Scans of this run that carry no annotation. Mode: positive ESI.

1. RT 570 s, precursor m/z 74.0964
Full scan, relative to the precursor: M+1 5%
74.0964 (100)

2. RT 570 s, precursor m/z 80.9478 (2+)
54.0341 (3)
72.5301 (1)
78.6363 (1)
80.9479 (100)
90.0558 (1)
95.0218 (1)
99.6158 (1)

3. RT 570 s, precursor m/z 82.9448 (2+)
55.0546 (91)
56.0498 (43)
82.9449 (100)

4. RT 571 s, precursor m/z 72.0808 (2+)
55.0545 (7)
57.0576 (2)
72.0808 (100)

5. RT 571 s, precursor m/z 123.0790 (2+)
67.0543 (5)
80.0495 (16)
81.0699 (14)
82.0526 (100)
95.0855 (6)
96.0443 (5)
123.0805 (56)

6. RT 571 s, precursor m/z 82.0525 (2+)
54.0341 (42)
55.0375 (100)
64.9968 (59)
67.0418 (63)
76.3315 (39)
82.0525 (91)
89.6090 (40)
90.3073 (44)
91.6223 (77)
97.6884 (39)

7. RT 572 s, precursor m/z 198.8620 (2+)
80.9479 (100)
82.9449 (49)
114.1278 (4)
116.9720 (5)
175.9853 (6)
181.1699 (5)

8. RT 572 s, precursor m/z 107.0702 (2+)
63.0442 (4)
79.0542 (5)
85.3522 (3)
89.0597 (100)
102.3506 (3)

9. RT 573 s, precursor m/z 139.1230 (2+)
68.9972 (2)
70.0652 (4)
80.9479 (34)
96.0808 (5)
97.0761 (18)
98.0965 (13)
110.0839 (2)
111.0917 (13)
122.0964 (4)
139.1230 (100)

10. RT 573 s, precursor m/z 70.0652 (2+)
53.0390 (1)
55.0420 (4)
68.0496 (6)
70.0652 (100)

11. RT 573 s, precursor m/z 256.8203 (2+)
80.9479 (100)
82.9449 (35)

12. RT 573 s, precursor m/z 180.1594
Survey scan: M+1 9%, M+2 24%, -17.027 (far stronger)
56.9801 (7)
73.0482 (7)
73.9042 (7)
80.9479 (100)
105.0334 (17)
137.1074 (59)
140.0186 (8)
142.0545 (9)

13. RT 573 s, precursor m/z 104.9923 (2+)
59.6552 (14)
61.0842 (16)
63.6747 (15)
79.0543 (21)
87.0441 (56)
91.6221 (16)
95.0491 (100)
99.3830 (13)
103.0546 (14)
124.5856 (14)

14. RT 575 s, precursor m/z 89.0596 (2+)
55.0545 (5)
58.0289 (6)
63.8263 (2)
69.0959 (3)
72.0443 (6)
72.0807 (38)
89.0597 (100)
93.1354 (3)
98.0743 (3)
101.3675 (3)

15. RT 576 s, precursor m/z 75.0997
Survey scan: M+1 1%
75.0998 (100)

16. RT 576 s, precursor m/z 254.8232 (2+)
80.9479 (100)
138.9065 (4)

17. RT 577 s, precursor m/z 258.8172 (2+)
57.0702 (3)
58.0654 (4)
62.0603 (13)
71.0856 (4)
80.9479 (94)
82.9449 (100)
129.0182 (3)
140.9036 (4)

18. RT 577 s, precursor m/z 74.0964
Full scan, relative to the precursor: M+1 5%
74.0964 (100)

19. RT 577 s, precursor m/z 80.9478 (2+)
54.0341 (2)
54.1695 (1)
71.5644 (1)
78.1692 (2)
79.0541 (2)
80.9479 (100)

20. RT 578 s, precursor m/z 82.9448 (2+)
55.0546 (96)
56.0498 (61)
82.9449 (100)

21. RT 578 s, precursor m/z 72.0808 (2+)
55.0546 (8)
57.0576 (3)
72.0808 (100)

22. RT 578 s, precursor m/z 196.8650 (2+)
62.9819 (6)
80.9478 (100)
130.0001 (8)
171.0004 (11)

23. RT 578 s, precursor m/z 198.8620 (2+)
59.0606 (4)
80.9478 (100)
82.9448 (50)
114.1277 (4)
116.9719 (4)
175.9853 (4)
181.1698 (5)

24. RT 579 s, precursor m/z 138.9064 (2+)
68.9972 (8)
70.0652 (10)
80.9478 (100)
96.0807 (14)
97.0760 (43)
98.0964 (35)
110.0839 (5)
111.0917 (35)
122.0964 (9)
124.0995 (5)

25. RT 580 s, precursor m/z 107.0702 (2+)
63.0442 (5)
89.0597 (100)
105.0700 (4)

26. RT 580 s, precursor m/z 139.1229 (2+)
68.9972 (3)
70.0652 (5)
80.9479 (33)
96.0808 (5)
97.0760 (17)
98.0964 (14)
111.0917 (15)
122.0964 (4)
124.0995 (2)
139.1230 (100)

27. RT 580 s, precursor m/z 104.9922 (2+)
60.0298 (54)
60.3033 (57)
65.9693 (57)
79.0542 (90)
79.3410 (54)
85.1005 (55)
87.0442 (100)
93.4951 (55)
95.0493 (76)
119.5311 (58)

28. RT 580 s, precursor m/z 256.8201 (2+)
80.9478 (100)
82.9448 (32)

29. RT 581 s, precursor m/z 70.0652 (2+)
53.0025 (1)
53.0389 (1)
55.0420 (4)
68.0496 (6)
70.0652 (100)

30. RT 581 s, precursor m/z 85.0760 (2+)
58.0654 (12)
67.0543 (3)
68.0495 (10)
76.4958 (2)
77.0351 (2)
82.7170 (2)
85.0760 (100)
91.6208 (3)
91.6233 (3)
99.2952 (2)

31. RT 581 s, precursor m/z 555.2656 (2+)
124.9376 (5)
198.9743 (100)
216.9847 (12)
463.2194 (11)
555.2663 (5)

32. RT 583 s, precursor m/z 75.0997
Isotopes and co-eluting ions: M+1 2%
75.0553 (1)
75.0998 (100)

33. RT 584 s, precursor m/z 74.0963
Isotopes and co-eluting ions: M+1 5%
74.0964 (100)

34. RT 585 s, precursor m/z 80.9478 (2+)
58.5635 (1)
65.7656 (1)
76.9406 (1)
79.0542 (1)
80.9479 (100)
86.1786 (1)
86.7333 (1)
93.6488 (1)
96.6893 (1)
98.1728 (2)

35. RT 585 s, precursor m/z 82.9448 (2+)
55.0546 (100)
56.0498 (51)
82.9449 (98)

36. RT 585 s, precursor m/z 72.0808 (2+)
55.0546 (7)
57.0576 (3)
72.0808 (100)

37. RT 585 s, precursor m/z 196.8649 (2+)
62.9819 (13)
80.9478 (100)
130.0001 (18)
171.0004 (25)

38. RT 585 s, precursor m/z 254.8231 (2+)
62.9819 (3)
80.9478 (100)
138.9064 (3)
171.0004 (9)
196.9797 (12)

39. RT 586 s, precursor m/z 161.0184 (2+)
62.9819 (42)
72.0807 (20)
87.0440 (42)
91.6221 (8)
98.0965 (8)
115.0370 (8)
115.0404 (42)
116.1070 (34)
120.0558 (18)
161.0185 (100)

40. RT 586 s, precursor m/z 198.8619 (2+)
80.9479 (100)
82.9449 (52)
114.1277 (5)
116.9718 (5)
175.9853 (5)
181.1699 (6)

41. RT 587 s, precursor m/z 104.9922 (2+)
52.1691 (49)
53.4581 (50)
78.6936 (58)
91.6219 (100)
93.2262 (68)
95.9487 (54)
99.2595 (52)
102.2054 (65)
108.9675 (60)

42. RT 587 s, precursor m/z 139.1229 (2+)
68.9972 (3)
70.0652 (4)
80.9479 (23)
96.0807 (6)
97.0760 (16)
98.0964 (15)
111.0077 (3)
111.0917 (13)
122.0964 (4)
139.1230 (100)

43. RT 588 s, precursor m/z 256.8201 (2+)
80.9479 (100)
82.9449 (33)
196.9796 (3)

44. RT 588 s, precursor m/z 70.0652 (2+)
53.0390 (1)
55.0420 (4)
68.0496 (6)
70.0652 (100)

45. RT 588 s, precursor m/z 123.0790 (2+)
67.0543 (6)
80.0494 (12)
81.0699 (16)
82.0526 (100)
95.0856 (10)
96.0443 (5)
123.0804 (53)

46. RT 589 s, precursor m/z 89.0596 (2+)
58.0289 (4)
71.2321 (3)
72.0445 (6)
72.0808 (18)
74.9977 (6)
87.1826 (3)
89.0597 (100)
91.6218 (6)
93.2478 (3)
108.0924 (3)

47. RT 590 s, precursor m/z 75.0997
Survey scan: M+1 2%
75.0998 (100)

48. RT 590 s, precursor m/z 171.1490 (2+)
72.0444 (43)
72.0807 (4)
83.0855 (13)
89.0709 (68)
111.0917 (4)
112.0950 (7)
126.1276 (4)
135.0634 (8)
153.0739 (34)
171.1492 (100)

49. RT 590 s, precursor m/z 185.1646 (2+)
60.1323 (5)
70.0652 (6)
72.0809 (34)
74.0964 (6)
100.1120 (6)
114.0913 (8)
133.6915 (5)
141.1386 (57)
167.1543 (9)
185.1648 (100)

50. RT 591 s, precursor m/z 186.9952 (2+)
58.0654 (35)
72.0808 (12)
83.0855 (14)
88.0216 (57)
98.0964 (4)
104.9923 (100)
123.1168 (5)
141.1514 (6)
142.0683 (4)
170.1540 (11)

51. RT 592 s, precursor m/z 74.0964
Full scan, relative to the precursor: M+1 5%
74.0601 (1)
74.0964 (100)

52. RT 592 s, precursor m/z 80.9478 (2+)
51.3681 (1)
54.0342 (28)
57.0387 (1)
70.2345 (1)
73.5316 (1)
79.0543 (3)
80.9478 (100)
83.0641 (1)
93.5292 (1)
93.7080 (1)

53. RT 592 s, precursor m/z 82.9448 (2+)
53.0026 (3)
53.0389 (3)
55.0546 (100)
56.0498 (14)
82.9449 (54)

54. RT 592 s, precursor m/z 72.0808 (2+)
55.0546 (8)
57.0576 (2)
72.0808 (100)

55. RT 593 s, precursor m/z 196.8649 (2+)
62.9819 (8)
80.9478 (100)
130.0001 (12)
171.0004 (18)

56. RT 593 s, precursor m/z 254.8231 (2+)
80.9478 (100)
138.9064 (3)
171.0004 (6)
196.9797 (7)

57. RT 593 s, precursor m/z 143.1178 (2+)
59.0606 (4)
71.0604 (5)
72.0808 (13)
82.9449 (4)
84.0808 (3)
86.0964 (4)
96.0807 (3)
100.1121 (5)
125.1074 (24)
143.1179 (100)

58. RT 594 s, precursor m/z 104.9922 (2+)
59.0411 (24)
63.0412 (24)
66.1970 (24)
66.5916 (30)
73.5604 (23)
82.0963 (29)
87.0439 (45)
91.6226 (100)
98.0306 (29)
117.0187 (28)

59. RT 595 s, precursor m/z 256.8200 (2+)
80.9478 (100)
82.9448 (34)

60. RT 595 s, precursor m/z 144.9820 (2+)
57.0702 (3)
58.0654 (19)
62.9292 (15)
100.1120 (34)
103.9555 (4)
121.9661 (100)

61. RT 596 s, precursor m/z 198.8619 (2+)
59.0606 (3)
74.0964 (3)
80.9478 (100)
82.9448 (46)
114.1277 (4)
116.9719 (4)
175.9852 (4)
181.1699 (5)

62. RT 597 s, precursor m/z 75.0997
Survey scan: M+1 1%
75.0998 (100)

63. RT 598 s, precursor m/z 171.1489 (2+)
55.0545 (5)
72.0444 (47)
83.0855 (12)
89.0709 (71)
111.0917 (4)
112.0950 (11)
135.0633 (12)
153.0739 (60)
153.1387 (5)
171.1491 (100)

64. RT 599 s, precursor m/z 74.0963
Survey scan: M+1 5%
74.0601 (1)
74.0964 (100)

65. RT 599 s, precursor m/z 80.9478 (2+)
53.8766 (1)
54.0342 (32)
55.2795 (1)
56.3169 (1)
57.7408 (1)
63.6518 (1)
71.1871 (1)
72.0225 (1)
79.0542 (2)
80.9478 (100)

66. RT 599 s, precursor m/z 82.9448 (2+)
53.0389 (3)
55.0546 (100)
56.0498 (9)
82.9449 (44)

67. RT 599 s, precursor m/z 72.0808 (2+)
55.0546 (7)
56.0498 (1)
57.0576 (3)
72.0808 (100)

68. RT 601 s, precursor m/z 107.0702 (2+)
63.0442 (4)
79.0542 (4)
89.0597 (100)
91.0543 (4)
91.6223 (4)
103.1283 (3)
103.2340 (3)
110.8165 (3)

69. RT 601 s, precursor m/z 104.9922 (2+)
54.2132 (48)
55.1469 (48)
61.1600 (53)
87.0439 (92)
91.6201 (47)
91.6227 (100)
102.1591 (56)
102.2510 (54)
115.3523 (53)
119.0217 (66)

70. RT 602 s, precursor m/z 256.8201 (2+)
80.9479 (100)
82.9449 (33)

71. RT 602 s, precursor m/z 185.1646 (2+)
72.0808 (25)
74.0963 (7)
98.0963 (4)
100.1120 (11)
112.0995 (4)
114.0913 (8)
141.1386 (35)
167.1177 (4)
167.1544 (14)
185.1649 (100)

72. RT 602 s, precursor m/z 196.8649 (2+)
62.9819 (6)
80.9479 (100)
130.0002 (8)
171.0005 (12)

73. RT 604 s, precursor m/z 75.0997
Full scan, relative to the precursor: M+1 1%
75.0553 (1)
75.0634 (1)
75.0998 (100)

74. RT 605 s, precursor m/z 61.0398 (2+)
61.0399 (100)

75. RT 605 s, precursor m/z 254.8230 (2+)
80.9478 (100)
138.9065 (3)
196.9798 (3)

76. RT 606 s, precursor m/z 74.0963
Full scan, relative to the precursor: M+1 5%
74.0600 (1)
74.0964 (100)

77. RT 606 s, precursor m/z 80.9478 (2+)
54.0342 (16)
56.1679 (1)
56.5905 (1)
65.5955 (1)
79.0543 (1)
80.9478 (100)
87.0244 (1)
90.4850 (1)
91.6210 (2)
93.2760 (1)

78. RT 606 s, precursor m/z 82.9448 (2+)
53.0389 (3)
55.0546 (100)
56.0498 (6)
82.9449 (50)

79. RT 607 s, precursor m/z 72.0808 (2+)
55.0546 (8)
57.0576 (2)
72.0808 (100)

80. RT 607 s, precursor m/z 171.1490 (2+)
55.0545 (4)
72.0444 (42)
83.0855 (12)
89.0709 (60)
111.0917 (3)
112.0950 (10)
135.0633 (19)
153.0739 (100)
153.1386 (6)
171.1491 (95)

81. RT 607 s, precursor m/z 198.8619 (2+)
69.0699 (3)
74.0964 (4)
80.9479 (100)
82.9449 (51)
116.9719 (4)
140.1264 (3)
175.9853 (4)

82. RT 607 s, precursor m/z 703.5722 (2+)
60.0810 (3)
86.0963 (12)
124.9997 (5)
184.0731 (100)

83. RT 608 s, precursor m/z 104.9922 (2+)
68.9819 (10)
79.0544 (11)
79.7677 (8)
89.0472 (9)
91.6223 (100)
93.2551 (9)
97.5514 (9)
103.0542 (11)
112.8828 (11)
113.8328 (10)

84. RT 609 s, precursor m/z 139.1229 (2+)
68.9972 (5)
70.0652 (4)
80.9479 (18)
96.0807 (5)
97.0760 (14)
98.0964 (13)
111.0077 (3)
111.0917 (12)
122.0964 (4)
139.1230 (100)

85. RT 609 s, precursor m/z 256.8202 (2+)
80.9479 (100)
82.9449 (34)

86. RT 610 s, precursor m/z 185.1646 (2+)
68.0496 (6)
72.0808 (24)
74.0964 (7)
100.1121 (12)
114.0913 (11)
126.1277 (7)
141.1387 (41)
167.1180 (9)
167.1541 (18)
185.1648 (100)

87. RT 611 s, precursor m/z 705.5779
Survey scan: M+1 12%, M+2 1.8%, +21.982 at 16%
60.0810 (3)
86.0963 (13)
124.9998 (6)
184.0732 (100)
185.0767 (25)
186.0775 (10)

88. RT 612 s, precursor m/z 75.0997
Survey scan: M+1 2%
75.0998 (100)

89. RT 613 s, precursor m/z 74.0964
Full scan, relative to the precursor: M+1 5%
74.0601 (1)
74.0964 (100)

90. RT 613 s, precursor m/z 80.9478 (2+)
54.0342 (24)
58.6447 (2)
60.5288 (2)
73.4634 (2)
74.4931 (2)
79.0542 (9)
80.9479 (100)
91.6227 (3)
95.9068 (2)
99.8825 (2)

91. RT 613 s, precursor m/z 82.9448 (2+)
53.0026 (4)
53.0390 (3)
55.0546 (100)
56.0498 (5)
82.9449 (31)

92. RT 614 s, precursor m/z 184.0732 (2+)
60.0810 (14)
72.0808 (2)
84.0808 (2)
86.0964 (59)
96.0808 (2)
98.9841 (2)
113.1074 (2)
124.9999 (41)
125.1074 (14)
184.0734 (100)

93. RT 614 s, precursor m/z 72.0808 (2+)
55.0546 (6)
57.0576 (3)
72.0808 (100)

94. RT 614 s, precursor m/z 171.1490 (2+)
55.0546 (4)
72.0444 (44)
83.0855 (13)
89.0709 (71)
110.0965 (4)
112.0950 (8)
135.0634 (14)
153.0739 (80)
153.1386 (4)
171.1492 (100)

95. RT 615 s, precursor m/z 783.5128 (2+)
146.9817 (13)
502.4983 (4)
542.4908 (100)
666.4823 (28)

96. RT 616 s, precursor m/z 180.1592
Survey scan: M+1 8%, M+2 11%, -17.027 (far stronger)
80.9479 (97)
88.0393 (100)
171.2205 (65)

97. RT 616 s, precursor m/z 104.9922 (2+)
50.0574 (8)
61.0286 (14)
61.4775 (9)
64.6822 (9)
79.0542 (10)
79.1841 (9)
87.0440 (24)
91.6222 (100)
95.0491 (12)
121.4558 (12)

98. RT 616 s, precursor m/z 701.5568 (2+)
86.0964 (12)
124.9998 (5)
184.0733 (100)

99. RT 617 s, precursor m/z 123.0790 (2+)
67.0544 (14)
80.0494 (6)
81.0699 (28)
82.0525 (100)
95.0855 (13)
123.0804 (72)

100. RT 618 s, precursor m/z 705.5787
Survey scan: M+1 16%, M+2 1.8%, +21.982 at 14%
60.0810 (3)
86.0964 (13)
87.0997 (3)
124.9998 (6)
184.0732 (100)
185.0767 (27)
186.0775 (11)

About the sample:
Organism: Mus musculus
Mass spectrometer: Thermo Exactive Plus Orbitrap
Method: HILIC, positive mode
Genotype: wild type
Material: bone marrow-derived macrophages
Treatment: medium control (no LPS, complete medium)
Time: 9 h
This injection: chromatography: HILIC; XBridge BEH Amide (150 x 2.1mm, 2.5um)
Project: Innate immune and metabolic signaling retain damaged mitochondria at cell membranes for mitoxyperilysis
